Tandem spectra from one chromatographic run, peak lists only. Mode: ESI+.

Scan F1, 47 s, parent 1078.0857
156.1915 | 18
157.0825 | 100
158.0913 | 26
161.0281 | 20
771.2329 | 25
840.5797 | 18
924.0565 | 24
944.0056 | 30
945.0142 | 24
981.6618 | 20

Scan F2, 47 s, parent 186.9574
117.8426 | 43
117.9333 | 26
123.1166 | 33
142.9908 | 27
144.0797 | 39
146.0589 | 100
159.9799 | 35
160.0755 | 50
162.9062 | 29
166.0923 | 28

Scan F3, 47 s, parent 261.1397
127.0402 | 49
182.9799 | 45
183.0364 | 49
197.1590 | 47
202.0396 | 52
215.1510 | 53
230.1356 | 44
243.1289 | 100
244.1337 | 49
255.0298 | 48

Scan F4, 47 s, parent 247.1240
88.0418 | 70
104.0622 | 98
120.0617 | 77
135.0541 | 74
136.0795 | 70
144.1060 | 72
187.0975 | 79
201.1304 | 100
204.9420 | 75
223.0226 | 89

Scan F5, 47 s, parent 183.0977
126.9550 | 29
141.9585 | 83
158.9753 | 38
159.0129 | 37
159.9678 | 56
160.9701 | 33
166.0897 | 29
172.0165 | 39
172.9673 | 32
183.0964 | 100

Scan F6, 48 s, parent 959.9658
183.1306 | 9
225.0291 | 8
267.0796 | 9
532.0167 | 11
681.2528 | 10
709.3668 | 12
762.3717 | 9
788.0430 | 12
797.8776 | 11
959.9661 | 100

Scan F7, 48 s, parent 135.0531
86.5293 | 13
114.5348 | 26
117.0688 | 24
123.4877 | 23
135.0522 | 100

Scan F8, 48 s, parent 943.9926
253.1309 | 11
372.9214 | 9
677.8517 | 9
686.9750 | 10
728.8279 | 8
759.2173 | 7
886.8459 | 8
907.2957 | 7
915.0283 | 8
943.9956 | 100

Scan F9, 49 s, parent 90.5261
79.0162 | 69
79.1137 | 9
80.3479 | 9
88.0245 | 68
88.4005 | 14
88.4285 | 7
88.8199 | 14
90.5257 | 100

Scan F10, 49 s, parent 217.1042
117.0731 | 33
147.0094 | 29
157.0876 | 28
173.0851 | 32
174.8742 | 46
181.9778 | 28
198.9756 | 28
207.1346 | 35
211.1961 | 31
217.1061 | 100

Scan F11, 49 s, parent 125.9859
84.9589 | 100
88.0213 | 49
103.0240 | 47
109.0633 | 42
115.0302 | 36
115.0462 | 47
124.0408 | 23

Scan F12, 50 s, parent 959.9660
467.9304 | 13
498.4821 | 14
596.2787 | 15
665.4962 | 12
789.4447 | 16
833.5021 | 17
842.8532 | 16
940.9893 | 14
957.9711 | 13
959.9655 | 100

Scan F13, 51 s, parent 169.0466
112.0642 | 50
123.0724 | 44
127.9834 | 48
128.9912 | 50
134.0546 | 51
141.0590 | 30
146.9973 | 48
152.0802 | 35
160.0327 | 35
169.0472 | 100

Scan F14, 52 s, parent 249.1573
135.0526 | 48
136.0509 | 16
136.0736 | 100
137.0780 | 14
187.0403 | 16
197.0305 | 15
203.0246 | 15
209.0337 | 15
214.9264 | 18
241.1008 | 19

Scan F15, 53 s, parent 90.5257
79.0174 | 80
79.5175 | 39
87.5256 | 10
88.0230 | 100
88.5258 | 39
90.5270 | 46

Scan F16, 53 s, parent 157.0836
93.0682 | 31
97.0588 | 36
99.0459 | 35
106.9920 | 36
116.1067 | 36
116.9763 | 76
125.0084 | 39
133.9802 | 43
142.9884 | 40
157.0821 | 100

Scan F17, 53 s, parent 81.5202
79.0189 | 100

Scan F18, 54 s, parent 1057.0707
132.1171 | 26
136.0726 | 25
154.0785 | 21
317.2091 | 23
644.8488 | 27
789.9816 | 26
798.4396 | 22
943.9855 | 100
944.0916 | 22
944.9969 | 41

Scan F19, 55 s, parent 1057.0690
115.1123 | 19
136.0725 | 17
490.4597 | 17
674.4228 | 20
709.3614 | 20
853.1452 | 18
943.9915 | 100
944.9960 | 28
947.0085 | 17
1031.9359 | 17

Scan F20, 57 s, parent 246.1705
133.0548 | 25
135.0524 | 100
136.0765 | 40
187.0963 | 27
197.9501 | 31
210.0443 | 33
213.0092 | 24
213.1399 | 23
222.9513 | 24
246.1674 | 33

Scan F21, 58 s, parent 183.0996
102.0914 | 26
124.9794 | 23
133.9762 | 20
141.9564 | 35
158.0261 | 22
164.0683 | 24
165.0931 | 20
172.9724 | 24
179.9843 | 19
183.0979 | 100

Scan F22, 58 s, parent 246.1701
86.0968 | 37
100.0738 | 26
132.0997 | 39
135.0536 | 39
136.0742 | 77
143.0406 | 21
144.0963 | 20
179.0676 | 25
187.0974 | 28
246.1721 | 100

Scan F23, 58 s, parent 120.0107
117.0429 | 46
120.0112 | 100

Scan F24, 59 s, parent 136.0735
89.0636 | 6
99.0260 | 6
110.0332 | 5
117.9461 | 4
118.0995 | 4
118.9657 | 6
126.0422 | 4
136.0734 | 100

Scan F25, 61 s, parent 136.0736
88.0230 | 2
93.9335 | 5
94.9967 | 5
109.0278 | 4
121.1558 | 2
125.9708 | 5
127.0513 | 4
131.8301 | 5
136.0738 | 100

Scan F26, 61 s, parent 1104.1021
183.0991 | 100
183.1573 | 27
185.0436 | 24
185.1022 | 26
211.0686 | 24
249.0587 | 24
305.0186 | 31
794.9689 | 26
968.3149 | 26
1047.2222 | 34

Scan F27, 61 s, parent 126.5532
84.9587 | 100
100.0737 | 36
102.9674 | 44
115.0460 | 41
124.0628 | 40

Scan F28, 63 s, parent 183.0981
129.1628 | 29
136.8576 | 29
137.0578 | 28
141.9543 | 42
159.9673 | 50
161.9758 | 28
162.0238 | 28
171.0317 | 28
171.9719 | 29
183.0987 | 100

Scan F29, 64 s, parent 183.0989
109.9769 | 25
144.0012 | 27
145.9333 | 26
156.1371 | 27
159.9773 | 29
161.0431 | 24
177.9780 | 26
179.9776 | 23
180.0163 | 29
183.0984 | 100

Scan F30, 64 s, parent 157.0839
106.9940 | 46
111.0705 | 55
116.0123 | 41
116.0895 | 39
128.0441 | 57
133.0363 | 36
135.0234 | 45
136.0585 | 38
146.1905 | 39
157.0847 | 100

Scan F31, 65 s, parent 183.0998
125.9842 | 8
141.9551 | 15
156.1357 | 9
159.9685 | 13
165.0530 | 11
171.0525 | 9
172.0632 | 10
172.9305 | 9
179.8055 | 9
183.1000 | 100

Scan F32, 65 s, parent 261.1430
132.0997 | 72
132.1157 | 97
199.0819 | 64
201.0173 | 88
211.1062 | 100
216.9721 | 83
222.0343 | 86
229.1437 | 98
233.0257 | 69
237.0260 | 71

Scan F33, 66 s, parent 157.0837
106.9898 | 12
110.0729 | 14
111.0411 | 14
116.9762 | 15
126.0378 | 13
133.9775 | 42
139.9603 | 15
141.0872 | 17
142.9839 | 18
157.0829 | 100

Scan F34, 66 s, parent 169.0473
114.0860 | 21
134.9425 | 64
146.0390 | 33
148.0359 | 38
152.1905 | 36
159.0127 | 43
169.0482 | 100

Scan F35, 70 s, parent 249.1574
135.0515 | 19
136.0735 | 100
137.0811 | 17
154.0846 | 8
179.0302 | 10
200.0400 | 8
212.0203 | 8
213.1193 | 8
227.2119 | 8
249.1559 | 16

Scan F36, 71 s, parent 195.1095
82.0234 | 25
85.0994 | 31
135.0547 | 94
136.0748 | 100
138.0608 | 28
148.0141 | 35
152.9552 | 41
171.9563 | 34
179.1074 | 38
195.1098 | 38

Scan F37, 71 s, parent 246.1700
85.0462 | 28
135.0522 | 100
136.0716 | 36
166.0972 | 33
169.0942 | 30
186.0812 | 37
211.0195 | 38
216.8754 | 23
223.1114 | 29
246.1739 | 57

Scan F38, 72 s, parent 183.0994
85.0627 | 13
94.0434 | 11
113.9619 | 22
140.0261 | 11
141.0045 | 16
142.9766 | 16
147.9947 | 13
157.0824 | 12
159.9695 | 12
183.1003 | 100

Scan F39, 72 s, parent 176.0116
104.9262 | 31
135.0534 | 17
136.0724 | 100
140.9626 | 28
158.0017 | 19
158.9600 | 21
159.0051 | 21
164.1879 | 29

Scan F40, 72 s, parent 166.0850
84.9613 | 39
102.9694 | 30
125.9871 | 50
138.9831 | 46
143.9967 | 100
144.9977 | 28
147.9826 | 34
148.0746 | 44
153.0258 | 42
166.0873 | 30

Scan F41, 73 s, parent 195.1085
135.0488 | 13
136.0735 | 100
137.0788 | 11
138.0118 | 13
152.9545 | 18
155.0822 | 11
172.9749 | 11
173.0560 | 19
174.0989 | 19
177.1299 | 12

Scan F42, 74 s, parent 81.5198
79.0196 | 100
79.6114 | 31

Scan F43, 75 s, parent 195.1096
81.0320 | 29
97.9876 | 32
134.0820 | 33
135.0537 | 63
136.0741 | 100
170.9640 | 34
176.0119 | 38
176.1042 | 45
176.2046 | 32
195.1112 | 41

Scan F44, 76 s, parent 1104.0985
180.1336 | 22
183.1016 | 100
184.1069 | 48
185.0029 | 18
185.1003 | 18
788.9182 | 16
801.0364 | 17
834.8277 | 18
943.9820 | 38
1010.9705 | 16

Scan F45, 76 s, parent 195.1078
82.0233 | 15
83.0333 | 20
86.1004 | 18
93.0162 | 19
136.0719 | 100
137.0775 | 13
154.0115 | 14
156.9727 | 16
161.0480 | 14
185.1382 | 21

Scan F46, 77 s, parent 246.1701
85.0297 | 19
112.9268 | 13
135.0516 | 100
136.0514 | 23
136.0707 | 38
171.0316 | 18
187.0928 | 16
190.1565 | 25
225.1152 | 20
246.1703 | 45

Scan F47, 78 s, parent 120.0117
96.9959 | 34
101.9507 | 38
102.9653 | 28
120.0122 | 100

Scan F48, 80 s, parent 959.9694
453.9503 | 30
478.0037 | 29
480.4680 | 30
677.9804 | 26
703.9996 | 25
734.7076 | 26
781.8958 | 26
911.0848 | 24
957.9800 | 37
959.9652 | 100

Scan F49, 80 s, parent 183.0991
97.9660 | 15
112.1147 | 19
112.9565 | 17
113.9692 | 20
123.0746 | 14
126.9594 | 9
128.1071 | 13
142.8932 | 10
144.0032 | 16
183.0995 | 100

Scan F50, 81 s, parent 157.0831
99.0419 | 25
101.0951 | 23
106.9652 | 28
124.9239 | 21
125.0150 | 26
133.0294 | 28
133.0524 | 32
133.9801 | 86
142.9859 | 26
157.0809 | 100

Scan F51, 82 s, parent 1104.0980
90.0687 | 28
183.1013 | 100
184.0975 | 24
185.0847 | 44
185.1165 | 22
517.5638 | 24
825.8587 | 22
852.4991 | 30
944.0531 | 22
1031.5573 | 23

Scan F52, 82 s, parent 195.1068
135.0531 | 25
136.0750 | 100
136.0986 | 23
137.0834 | 23
153.9449 | 23
171.0160 | 18
172.9932 | 17
183.0603 | 26
184.0492 | 17
195.1049 | 43

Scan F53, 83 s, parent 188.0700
115.0908 | 36
118.0632 | 100
128.9481 | 52
141.9863 | 36
144.0825 | 53
146.0595 | 54
147.0583 | 74
152.9471 | 40
170.0576 | 30
188.0734 | 64

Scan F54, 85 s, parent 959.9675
183.1007 | 39
487.7669 | 35
607.7748 | 29
775.4906 | 37
809.4062 | 40
851.4599 | 32
853.6202 | 47
940.9879 | 31
943.9858 | 35
959.9672 | 100

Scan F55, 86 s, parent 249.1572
115.0994 | 9
135.0526 | 16
136.0736 | 100
137.0743 | 14
137.0910 | 10
154.0873 | 9
195.0976 | 12
200.0401 | 11
244.0465 | 9
249.1600 | 18

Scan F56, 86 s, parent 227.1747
84.0459 | 27
84.9564 | 23
114.0902 | 100
115.0951 | 27
145.9443 | 36
149.0540 | 24
169.0193 | 23
183.1103 | 70
184.9702 | 23
215.1392 | 35

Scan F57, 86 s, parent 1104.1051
181.0826 | 28
183.0991 | 100
183.1304 | 19
184.1052 | 35
235.0888 | 20
517.4736 | 24
545.4028 | 18
677.7939 | 22
737.8646 | 22
944.0129 | 44

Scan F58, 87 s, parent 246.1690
128.1454 | 20
135.0517 | 100
136.0190 | 27
136.0744 | 29
153.0849 | 24
154.0832 | 25
205.1184 | 23
216.9487 | 29
244.2516 | 23
246.1715 | 47

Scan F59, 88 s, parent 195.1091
82.0303 | 15
111.0244 | 17
118.8660 | 17
135.0520 | 12
136.0733 | 100
137.0939 | 15
138.0610 | 13
153.9599 | 18
154.0784 | 14
170.9694 | 13

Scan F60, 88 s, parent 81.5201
79.0181 | 100

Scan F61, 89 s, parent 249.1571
135.0518 | 23
136.0261 | 8
136.0726 | 100
137.0757 | 15
138.0798 | 9
154.0834 | 10
158.1513 | 7
207.1546 | 9
215.0811 | 8
249.1589 | 26

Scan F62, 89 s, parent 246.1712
135.0508 | 65
136.0705 | 100
180.9463 | 34
187.1003 | 32
198.0929 | 39
210.1453 | 38
221.0016 | 45
222.0614 | 39
229.0929 | 36
246.1737 | 80

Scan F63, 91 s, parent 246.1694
76.0395 | 31
85.0344 | 46
115.0505 | 30
117.9377 | 39
134.9173 | 46
135.0551 | 100
136.0758 | 47
187.0972 | 32
218.0225 | 31
246.1697 | 91

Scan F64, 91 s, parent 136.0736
91.0568 | 3
105.0873 | 2
106.9632 | 3
109.0467 | 4
113.0391 | 4
117.0172 | 3
124.0519 | 7
133.9833 | 4
134.0017 | 4
136.0741 | 100

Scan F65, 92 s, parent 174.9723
103.0523 | 34
114.9396 | 36
115.0931 | 33
123.0151 | 40
129.0500 | 44
136.0725 | 37
147.0046 | 43
156.9613 | 47
170.9643 | 48
174.9710 | 100

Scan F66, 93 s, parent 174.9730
101.0592 | 25
114.0904 | 25
115.0963 | 28
116.9742 | 30
136.0725 | 25
147.0938 | 29
156.9879 | 37
158.0023 | 39
158.9577 | 23
174.9726 | 100

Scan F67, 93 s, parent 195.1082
97.9878 | 17
135.0508 | 49
136.0734 | 100
145.0027 | 18
149.1319 | 19
167.0600 | 22
179.0970 | 21
183.1118 | 22
185.1277 | 23
195.1098 | 25

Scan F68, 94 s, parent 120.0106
78.9881 | 16
96.9941 | 10
110.8590 | 4
120.0123 | 100

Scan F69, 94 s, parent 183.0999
97.9681 | 10
125.9866 | 12
133.9741 | 16
135.0005 | 12
141.9534 | 10
142.9837 | 15
143.9604 | 11
159.9714 | 21
166.1872 | 11
183.0994 | 100

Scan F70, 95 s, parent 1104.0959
181.0810 | 14
183.1008 | 100
184.0973 | 15
708.7897 | 13
737.9683 | 13
757.5524 | 14
868.7267 | 15
943.9853 | 15
944.0460 | 31
1069.9043 | 12

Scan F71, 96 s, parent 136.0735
91.0568 | 4
115.9974 | 6
134.1744 | 3
136.0738 | 100

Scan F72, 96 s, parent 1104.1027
166.0641 | 39
183.1000 | 100
185.0799 | 49
189.0887 | 32
538.4445 | 31
576.0505 | 36
591.5432 | 29
944.0015 | 36
944.9897 | 35
1083.9036 | 29

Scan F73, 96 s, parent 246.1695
85.0317 | 38
135.0597 | 28
136.0738 | 100
144.0773 | 24
144.1131 | 43
169.0479 | 24
173.0196 | 28
189.0942 | 29
211.0342 | 28
234.9518 | 29

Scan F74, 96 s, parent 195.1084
129.9757 | 20
135.0513 | 47
136.0728 | 100
136.0980 | 11
145.0362 | 24
154.9387 | 21
158.9677 | 23
168.0692 | 22
171.0475 | 19
174.9767 | 32

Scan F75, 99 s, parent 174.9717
84.0897 | 50
135.0511 | 31
136.0701 | 39
151.0126 | 44
151.0762 | 40
156.9626 | 30
158.0000 | 53
160.0829 | 40
171.9928 | 37
174.9692 | 100

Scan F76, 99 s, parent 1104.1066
179.0729 | 17
181.0784 | 18
183.1004 | 100
184.0975 | 18
185.0784 | 55
186.1138 | 18
871.8763 | 17
934.1008 | 25
943.9831 | 38
1005.9837 | 17

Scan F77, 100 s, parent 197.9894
120.0790 | 38
134.9403 | 26
158.9626 | 35
167.0162 | 35
170.9564 | 30
172.9698 | 35
174.9729 | 100
176.0490 | 26
194.9922 | 28
195.1505 | 26

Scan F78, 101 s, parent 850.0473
175.9832 | 25
236.9559 | 23
245.9288 | 27
262.0781 | 29
451.9454 | 29
647.7193 | 23
735.5656 | 25
808.0004 | 100
809.0134 | 53
850.0475 | 56

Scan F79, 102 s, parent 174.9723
105.0241 | 45
106.9899 | 38
114.0903 | 35
115.0952 | 41
145.9959 | 50
156.9591 | 92
158.0009 | 60
158.9677 | 35
161.0559 | 59
174.9729 | 100

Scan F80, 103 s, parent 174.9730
113.0834 | 36
121.1078 | 28
136.0701 | 30
151.0176 | 30
156.9575 | 28
157.0853 | 32
158.0021 | 50
163.0636 | 33
170.0604 | 36
174.9736 | 100

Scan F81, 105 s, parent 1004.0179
157.0826 | 51
504.4189 | 36
710.7709 | 44
751.2698 | 34
754.2438 | 41
839.9800 | 41
893.0696 | 35
914.4565 | 31
944.0013 | 100
944.9924 | 40

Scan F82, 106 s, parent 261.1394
120.0791 | 76
130.0460 | 100
132.1136 | 98
148.1595 | 83
159.0906 | 70
198.9582 | 96
199.0654 | 74
201.1078 | 67
238.0256 | 96

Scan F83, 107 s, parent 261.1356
145.0817 | 42
159.0906 | 34
161.9151 | 27
205.1014 | 49
207.0973 | 36
217.0836 | 33
219.9324 | 34
244.9485 | 29
254.9598 | 38
261.1316 | 100

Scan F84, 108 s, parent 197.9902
84.9583 | 33
107.0455 | 35
146.9707 | 38
152.9522 | 33
158.0012 | 41
158.9526 | 32
158.9777 | 33
174.9694 | 100
175.1004 | 46
180.9500 | 51

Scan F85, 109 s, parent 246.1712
76.9161 | 21
85.0262 | 30
120.1031 | 32
135.0533 | 70
136.0719 | 57
144.1012 | 22
187.0894 | 37
190.1212 | 21
204.9250 | 23
246.1712 | 100

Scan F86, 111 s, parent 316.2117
175.0476 | 24
225.0765 | 20
229.0776 | 19
252.1695 | 20
261.9298 | 22
271.9573 | 20
272.0689 | 19
289.0941 | 20
308.9320 | 23
316.2124 | 100

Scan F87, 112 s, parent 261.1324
132.1015 | 22
142.0504 | 15
174.9687 | 12
189.0694 | 16
199.0624 | 17
211.1294 | 19
218.9247 | 12
231.7343 | 13
234.9516 | 22
261.1299 | 100

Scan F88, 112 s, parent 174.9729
113.1003 | 48
116.1002 | 36
117.9354 | 50
140.9597 | 42
146.0511 | 44
157.0874 | 35
158.0021 | 75
158.1261 | 58
158.9601 | 35
174.9736 | 100

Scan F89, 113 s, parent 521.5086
210.8954 | 34
248.9113 | 43
257.0409 | 33
313.1997 | 35
442.9117 | 36
442.9619 | 34
498.4596 | 38
498.4925 | 80
499.9971 | 41
507.4883 | 100

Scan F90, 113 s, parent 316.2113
113.0686 | 30
127.0446 | 34
171.9199 | 28
197.0611 | 29
201.1302 | 46
216.1176 | 69
221.9308 | 28
227.0982 | 27
257.7141 | 32
316.2115 | 100

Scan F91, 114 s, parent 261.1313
111.0914 | 17
131.0002 | 18
132.1043 | 17
133.1074 | 16
133.9739 | 17
151.1251 | 19
172.9750 | 20
188.0698 | 20
219.0513 | 17
261.1306 | 100

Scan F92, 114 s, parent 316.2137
102.0914 | 24
110.0770 | 32
123.1192 | 26
180.9648 | 30
220.1270 | 24
247.1634 | 37
273.2347 | 31
312.1880 | 32
314.1978 | 26
316.2118 | 100

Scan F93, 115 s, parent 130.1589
103.0562 | 27
107.8990 | 22
118.0066 | 22
118.1471 | 22
130.1587 | 100

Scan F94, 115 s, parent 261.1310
117.0902 | 25
132.0818 | 30
136.0701 | 24
141.1275 | 25
197.0527 | 24
199.0568 | 23
202.1215 | 25
215.0517 | 24
231.1443 | 30
261.1319 | 100

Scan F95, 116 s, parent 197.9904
113.0200 | 39
116.9827 | 39
156.9633 | 49
158.9751 | 52
169.1331 | 37
174.9717 | 100
176.0147 | 42
176.0648 | 46
181.9910 | 38
192.9838 | 42

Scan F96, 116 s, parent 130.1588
84.0460 | 17
85.0261 | 17
102.9735 | 8
113.9671 | 12
116.9310 | 12
127.0110 | 32
130.1597 | 100

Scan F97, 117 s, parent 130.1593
86.0581 | 21
105.8737 | 12
113.0679 | 18
127.0110 | 41
128.1252 | 19
130.1594 | 100

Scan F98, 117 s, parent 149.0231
85.9935 | 39
105.9761 | 53
121.0640 | 45
125.0885 | 32
126.9954 | 41
130.0119 | 41
132.0007 | 37
136.9974 | 33
147.0552 | 66
149.0219 | 100

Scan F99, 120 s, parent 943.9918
285.0438 | 10
343.1227 | 9
351.9842 | 9
618.4670 | 10
622.5642 | 9
667.1028 | 10
749.9019 | 9
792.0562 | 9
820.4899 | 10
943.9855 | 100

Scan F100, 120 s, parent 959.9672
158.9476 | 28
552.7104 | 26
570.1273 | 29
616.2234 | 29
711.3541 | 45
765.0754 | 26
821.5385 | 37
826.0424 | 33
907.7744 | 30
959.9764 | 100

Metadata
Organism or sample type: Homo sapiens
MS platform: maXis
Study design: Skin molecules were sampled by swabbing the hands of volunteers and their mobile phones to test whether traces of a person can be detected on objects. Runs cover several hand samples per volunteer plus one phone sample.
Extract: ethanol-water (1:1)
Clinical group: healthy
Method: C18 reverse phase, ESI positive, maXis
Material: hand skin swab
Study: Trace detection of skin molecules on objects Volunteers 1-11 MS/MS Data
